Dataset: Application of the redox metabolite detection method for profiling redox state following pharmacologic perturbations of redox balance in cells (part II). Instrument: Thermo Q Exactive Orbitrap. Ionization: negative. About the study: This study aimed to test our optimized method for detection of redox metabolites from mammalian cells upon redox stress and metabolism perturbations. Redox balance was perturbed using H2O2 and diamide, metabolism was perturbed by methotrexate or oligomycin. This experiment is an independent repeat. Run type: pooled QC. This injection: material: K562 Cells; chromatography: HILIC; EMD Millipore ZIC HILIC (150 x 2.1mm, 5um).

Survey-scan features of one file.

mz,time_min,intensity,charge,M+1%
135.945,0.13,4.2e6,-,-
116.929,0.23,1.1e6,-,-
166.055,0.35,1.1e6,-,-
114.936,0.38,2.7e5,-,-
166.055,0.53,1.2e6,-,-
116.929,0.58,8.7e5,-,-
87.009,0.58,6.3e5,-,-
81.046,0.60,6.8e5,-,-
116.929,0.80,7.3e5,-,-
166.054,0.83,1.3e6,-,-
73.030,0.98,3.9e5,-,-
135.945,1.00,5.8e6,1,3
94.981,1.00,1.2e6,-,-
122.036,1.00,4.3e5,-,-
155.037,1.00,3.3e5,-,-
94.005,1.04,6.2e5,-,-
110.000,1.04,3.1e5,-,-
86.000,1.04,3.1e5,-,-
125.929,1.11,1.6e6,-,-
118.005,1.15,5.7e5,-,-
154.943,1.15,2.3e5,-,-
183.031,1.19,2.9e5,-,-
135.945,1.22,6.2e6,-,-
137.941,1.22,2.5e6,1,4
107.036,1.22,1.2e6,1,6
131.036,1.22,9.7e5,-,-
117.929,1.22,4.8e5,-,-
106.041,1.22,4.6e5,-,-
130.931,1.22,4.5e5,-,-
146.000,1.22,3.7e5,-,-
83.025,1.22,3.0e5,-,-
165.935,1.22,2.9e5,-,-
134.895,1.22,2.8e5,-,-
126.929,1.22,2.7e5,-,-
121.052,1.22,2.3e5,-,-
161.047,1.22,2.3e5,-,-
116.929,1.26,4.1e6,-,-
194.906,1.26,2.8e5,-,-
166.054,1.51,1.3e6,-,-
747.521,1.62,6.2e5,-,-
861.556,1.62,3.0e5,1,60
883.540,1.62,2.9e5,-,-
885.555,1.62,2.8e5,-,-
748.532,1.66,4.9e5,1,40
742.543,1.66,4.7e5,1,51
716.528,1.66,3.1e5,1,42
722.517,1.66,3.1e5,1,53
746.517,1.66,3.0e5,-,-
866.561,1.66,2.9e5,1,51
764.528,1.66,2.7e5,1,42
835.538,1.66,2.4e5,1,78
894.592,1.66,2.3e5,1,52
846.593,1.69,2.0e6,1,54
94.981,1.69,1.3e6,-,-
818.560,1.69,1.2e6,1,51
868.577,1.69,4.5e5,1,43
239.060,1.69,3.6e5,-,-
844.577,1.69,3.5e5,1,46
842.561,1.69,3.1e5,1,59
336.328,1.69,2.3e5,1,18
309.174,1.71,2.4e5,1,16
820.575,1.73,5.5e6,1,45
374.246,1.73,4.0e6,1,20
792.545,1.73,2.3e6,1,46
283.264,1.73,1.2e6,1,19
265.148,1.73,9.2e5,1,10
298.943,1.73,8.9e5,-,-
766.528,1.73,5.7e5,1,54
806.596,1.73,3.3e5,1,52
804.581,1.73,2.5e5,1,49
778.565,1.73,2.4e5,1,36
255.233,1.76,3.5e6,1,18
227.202,1.76,8.6e5,1,19
763.566,1.76,8.5e5,1,50
253.217,1.76,5.8e5,1,22
241.217,1.76,5.3e5,1,14
699.500,1.76,2.4e5,1,41
761.551,1.76,2.3e5,-,-
422.997,1.78,2.0e7,1,17
379.007,1.78,1.5e7,1,15
306.986,1.78,1.4e6,1,12
454.969,1.78,2.7e5,1,19
408.981,1.80,9.9e6,1,19
364.991,1.80,8.3e6,1,15
226.018,1.80,3.4e6,1,9
153.997,1.80,3.0e6,1,7
333.014,1.80,2.9e6,1,16
350.976,1.80,2.4e6,1,15
318.998,1.80,2.2e6,1,14
212.002,1.80,1.5e6,1,11
242.013,1.80,1.3e6,1,10
227.997,1.80,6.1e5,1,10
291.003,1.80,4.4e5,1,15
347.035,1.80,3.7e5,1,21
275.008,1.80,3.0e5,-,-
152.989,1.80,2.5e5,-,-
169.992,1.84,2.5e5,-,-
122.036,1.84,2.3e5,-,-
547.963,1.87,5.0e5,1,30
81.046,1.94,7.8e5,-,-
171.139,1.98,1.3e6,1,9
333.092,2.00,3.4e7,1,17
289.102,2.00,8.7e6,1,15
417.074,2.00,6.8e5,1,12
667.193,2.00,4.7e5,1,37
192.049,2.02,3.6e7,1,11
433.017,2.02,6.4e5,1,22
355.074,2.02,4.9e5,1,13
74.007,2.02,3.8e5,-,-
117.035,2.02,2.6e5,-,-
116.929,2.05,1.6e6,-,-
307.113,2.07,4.7e5,1,12
125.929,2.09,1.4e6,-,-
94.005,2.09,2.4e5,-,-
187.007,2.20,3.6e5,-,-
115.076,2.23,6.8e5,-,-
526.166,2.23,5.9e5,1,30
262.579,2.23,3.3e5,2,29
166.054,2.27,1.3e6,-,-
120.999,2.27,5.1e5,-,-
130.059,2.27,4.4e5,-,-
155.986,2.31,2.2e6,1,6
199.976,2.31,4.2e5,-,-
125.988,2.31,2.7e5,-,-
116.929,2.38,1.3e6,-,-
166.054,2.45,1.3e6,-,-
120.999,2.52,8.4e5,-,-
91.022,2.63,8.3e5,-,-
192.067,2.63,5.7e5,1,11
120.999,2.67,1.0e6,-,-
170.002,2.74,8.2e5,1,9
115.040,2.78,5.4e5,-,-
134.047,2.78,5.3e5,-,-
173.105,2.81,4.7e5,-,-
128.047,2.81,3.4e5,-,-
120.999,2.89,1.1e6,-,-
135.945,2.92,2.0e6,-,-
178.051,2.92,8.3e5,1,11
81.046,2.96,7.4e5,-,-
228.932,2.96,3.0e5,-,-
178.992,2.99,6.3e6,-,-
166.054,2.99,1.4e6,-,-
130.931,2.99,5.7e5,-,-
114.936,2.99,2.6e5,-,-
132.930,2.99,2.4e5,-,-
147.020,2.99,2.3e5,-,-
122.968,3.10,3.0e5,-,-
120.999,3.14,1.0e6,-,-
353.050,3.18,2.9e6,1,21
458.910,3.21,1.6e6,1,17
188.940,3.28,3.7e5,-,-
365.976,3.34,5.2e5,-,-
222.982,3.36,1.0e6,-,-
116.929,3.39,7.1e5,-,-
126.968,3.43,1.2e6,-,-
120.999,3.43,1.2e6,1,8
110.991,3.43,9.2e5,-,-
122.991,3.43,7.9e5,-,-
107.991,3.43,7.2e5,-,-
179.996,3.43,4.7e5,-,-
446.972,3.43,3.3e5,-,-
149.998,3.43,2.7e5,-,-
166.054,3.47,1.5e6,-,-
136.004,3.47,2.6e5,-,-
410.961,3.48,1.0e6,1,14
307.113,3.50,3.9e5,1,27
148.994,3.54,3.4e6,-,-
110.991,3.54,2.4e6,-,-
94.981,3.54,1.7e6,-,-
124.994,3.54,8.7e5,-,-
81.046,3.54,8.3e5,-,-
136.004,3.54,4.1e5,-,-
404.930,3.54,3.8e5,-,-
180.988,3.54,3.0e5,-,-
228.127,3.54,2.3e5,-,-
526.863,3.56,7.2e5,1,31
430.928,3.56,4.4e5,-,-
426.938,3.57,8.9e7,1,17
184.961,3.57,1.8e7,1,7
154.963,3.57,6.9e6,1,7
228.951,3.57,4.2e6,1,6
292.965,3.57,2.8e6,1,11
338.958,3.57,1.8e6,1,13
168.067,3.57,4.9e5,-,-
488.912,3.57,4.6e5,1,15
123.009,3.57,3.9e5,-,-
291.957,3.57,3.1e5,-,-
168.984,3.57,2.6e5,-,-
261.959,3.57,2.4e5,-,-
91.022,3.61,1.0e6,-,-
289.954,3.61,5.1e5,-,-
876.869,3.61,4.6e5,1,51
382.948,3.61,4.6e5,-,-
142.963,3.61,4.1e5,-,-
854.887,3.61,3.8e5,1,39
426.962,3.61,3.5e5,-,-
128.964,3.61,2.8e5,-,-
898.850,3.61,2.4e5,1,53
448.919,3.63,9.1e5,-,-
156.959,3.64,6.0e5,-,-
82.996,3.68,3.3e5,-,-
73.030,3.72,4.6e5,-,-
844.898,3.72,4.5e5,-,-
822.914,3.75,5.0e5,-,-
289.102,3.75,4.6e5,1,20
834.906,3.79,3.8e5,-,-
372.958,3.79,2.4e5,-,-
812.924,3.82,2.8e6,-,-
139.989,3.82,2.3e6,-,-
495.892,3.82,4.5e5,-,-
492.895,3.82,2.8e5,-,-
279.233,3.86,3.6e5,-,-
395.048,3.86,3.6e5,-,-
306.967,3.86,3.2e5,-,-
813.927,3.90,1.2e6,-,-
139.989,3.93,9.0e6,-,-
321.985,3.93,1.9e6,-,-
277.995,3.93,6.2e5,-,-
233.986,3.93,5.7e5,-,-
262.989,3.97,9.0e5,-,-
140.982,4.00,6.3e6,-,-
257.874,4.00,6.8e5,-,-
110.991,4.04,2.3e7,-,-
171.015,4.04,3.1e6,-,-
398.967,4.04,2.9e6,-,-
171.988,4.04,2.9e6,-,-
175.010,4.04,2.4e6,-,-
308.990,4.04,2.0e6,-,-
201.021,4.04,1.7e6,-,-
275.979,4.07,4.0e7,1,8
273.976,4.07,3.6e7,1,15
260.981,4.07,2.3e7,-,-
231.982,4.07,1.7e7,1,11
139.989,4.07,1.5e7,-,-
232.974,4.07,1.1e7,1,13
227.005,4.07,1.1e7,-,-
228.013,4.07,8.8e6,-,-
351.979,4.07,5.9e6,-,-
304.978,4.07,4.1e6,1,32
216.979,4.07,4.1e6,-,-
398.956,4.07,3.0e6,-,-
245.982,4.07,2.4e6,-,-
193.008,4.07,2.3e6,-,-
232.993,4.07,2.0e6,-,-
134.007,4.07,2.0e6,-,-
197.481,4.07,1.8e6,-,-
258.999,4.07,1.7e6,-,-
202.987,4.07,1.6e6,-,-
258.011,4.07,1.6e6,-,-
301.011,4.07,1.1e6,-,-
242.982,4.09,1.1e7,-,-
261.973,4.09,2.4e6,-,-
790.942,4.11,1.2e8,1,33
200.018,4.11,1.4e7,-,-
257.967,4.11,1.3e7,-,-
394.939,4.11,1.0e7,-,-
107.991,4.11,8.1e6,-,-
205.987,4.11,7.6e6,-,-
172.023,4.11,6.1e6,-,-
87.885,4.11,4.1e6,-,-
135.986,4.11,4.0e6,-,-
262.983,4.11,1.6e6,-,-
226.009,4.11,1.4e6,-,-
261.989,4.11,1.1e6,-,-
257.982,4.14,1.9e9,1,13
138.986,4.14,2.4e8,-,-
229.987,4.14,1.7e8,1,13
152.989,4.14,1.3e8,1,7
169.992,4.14,6.3e7,1,7
197.987,4.14,6.2e7,1,9
153.997,4.14,6.0e7,1,8
350.976,4.14,4.2e7,-,-
303.975,4.14,2.7e7,-,-
196.979,4.14,2.3e7,-,-
138.020,4.14,8.8e6,-,-
230.982,4.14,4.6e6,-,-
217.987,4.14,3.9e6,-,-
794.940,4.14,3.6e6,-,-
352.971,4.14,3.5e6,-,-
151.981,4.14,3.2e6,-,-
201.992,4.14,2.9e6,-,-
174.002,4.14,2.5e6,-,-
162.002,4.14,2.5e6,-,-
256.974,4.14,1.9e6,-,-
123.986,4.14,1.9e6,-,-
229.016,4.14,1.5e6,-,-
205.974,4.14,1.5e6,-,-
164.989,4.14,1.5e6,-,-
243.985,4.14,1.4e6,-,-
395.173,4.14,1.3e6,-,-
233.982,4.16,5.5e6,1,19
261.532,4.16,1.0e6,-,-
394.966,4.18,1.7e9,1,16
306.986,4.18,1.5e8,1,15
122.991,4.18,2.9e7,1,7
261.980,4.18,1.5e7,-,-
260.992,4.18,1.4e7,1,13
199.010,4.18,1.0e7,1,17
257.970,4.18,9.3e6,-,-
213.992,4.18,7.3e6,-,-
276.988,4.18,6.1e6,-,-
258.000,4.18,5.7e6,-,-
203.995,4.18,5.5e6,-,-
244.973,4.18,4.9e6,-,-
275.973,4.18,4.2e6,-,-
204.979,4.18,3.8e6,-,-
215.995,4.18,3.6e6,-,-
174.984,4.18,2.8e6,-,-
229.959,4.18,2.6e6,-,-
139.985,4.18,2.6e6,-,-
177.979,4.18,2.2e6,-,-
257.870,4.18,2.2e6,-,-
201.002,4.18,2.1e6,-,-
232.986,4.18,2.0e6,-,-
228.979,4.18,1.8e6,-,-
394.756,4.18,1.5e6,-,-
228.008,4.18,1.1e6,-,-
325.185,4.18,7.6e5,-,-
261.525,4.20,7.1e5,-,-
792.940,4.21,2.8e7,1,32
394.944,4.21,1.0e7,-,-
394.931,4.21,4.4e6,-,-
277.976,4.21,3.6e6,-,-
87.883,4.21,2.9e6,-,-
305.970,4.21,2.9e6,-,-
98.743,4.21,2.8e6,-,-
168.046,4.21,2.1e6,-,-
225.997,4.21,2.0e6,-,-
198.002,4.21,1.8e6,-,-
259.970,4.21,1.2e6,-,-
259.963,4.21,1.1e6,-,-
257.959,4.25,2.3e6,-,-
416.948,4.25,2.0e6,-,-
395.015,4.25,1.5e6,-,-
394.751,4.25,1.1e6,-,-
812.924,4.28,4.0e6,-,-
814.921,4.28,1.0e6,-,-
257.874,4.28,8.3e5,-,-
394.762,4.28,7.0e5,-,-
258.028,4.28,7.0e5,-,-
306.967,4.28,5.8e5,-,-
339.201,4.28,4.3e5,-,-
218.104,4.32,8.6e6,1,9
311.169,4.32,7.9e5,-,-
106.996,4.32,5.5e5,-,-
307.112,4.36,2.0e6,-,-
94.981,4.36,1.7e6,-,-
494.891,4.36,1.6e6,1,28
137.941,4.36,5.4e5,-,-
257.959,4.36,5.0e5,-,-
297.154,4.36,3.1e5,-,-
335.018,4.36,2.4e5,-,-
255.233,4.43,1.2e6,-,-
308.116,4.43,3.6e5,-,-
131.037,4.43,3.1e5,-,-
73.030,4.46,4.9e5,-,-
118.005,4.46,3.5e5,-,-
143.108,4.50,8.4e5,-,-
426.937,4.50,4.2e5,-,-
94.981,4.53,1.8e6,-,-
112.052,4.53,5.1e5,-,-
283.264,4.53,4.6e5,1,22
227.202,4.53,4.5e5,-,-
81.046,4.57,7.6e5,-,-
115.077,4.57,5.2e5,-,-
87.045,4.57,2.6e5,-,-
135.945,4.61,1.2e6,-,-
171.103,4.61,4.2e5,-,-
110.958,4.68,3.5e5,-,-
135.971,4.68,3.2e5,-,-
417.951,4.68,2.6e5,-,-
130.051,4.68,2.5e5,-,-
164.072,4.71,3.5e6,1,12
135.945,4.71,1.0e6,-,-
456.940,4.71,5.0e5,-,-
171.139,4.71,3.5e5,-,-
282.252,4.71,2.8e5,-,-
174.099,4.71,2.4e5,-,-
166.054,4.82,1.4e6,-,-
181.051,4.82,6.2e5,1,11
100.986,4.86,3.8e5,-,-
269.039,4.88,5.6e5,1,21
275.013,4.89,1.6e7,1,13
272.003,4.89,4.2e6,1,14
758.971,4.89,2.7e6,1,35
245.015,4.89,1.7e6,1,10
462.919,4.89,5.0e5,-,-
780.953,4.89,3.6e5,1,40
126.986,4.89,2.3e5,-,-
228.013,4.91,8.9e6,-,-
362.994,4.93,2.0e7,1,16
198.015,4.93,2.1e6,1,13
726.997,4.93,2.1e6,1,38
384.976,4.93,8.2e5,1,17
217.021,4.93,4.5e5,-,-
230.008,4.93,4.3e5,-,-
229.016,4.97,1.1e6,-,-
91.022,4.97,9.2e5,-,-
319.004,4.97,3.6e5,1,14
424.968,4.97,3.5e5,-,-
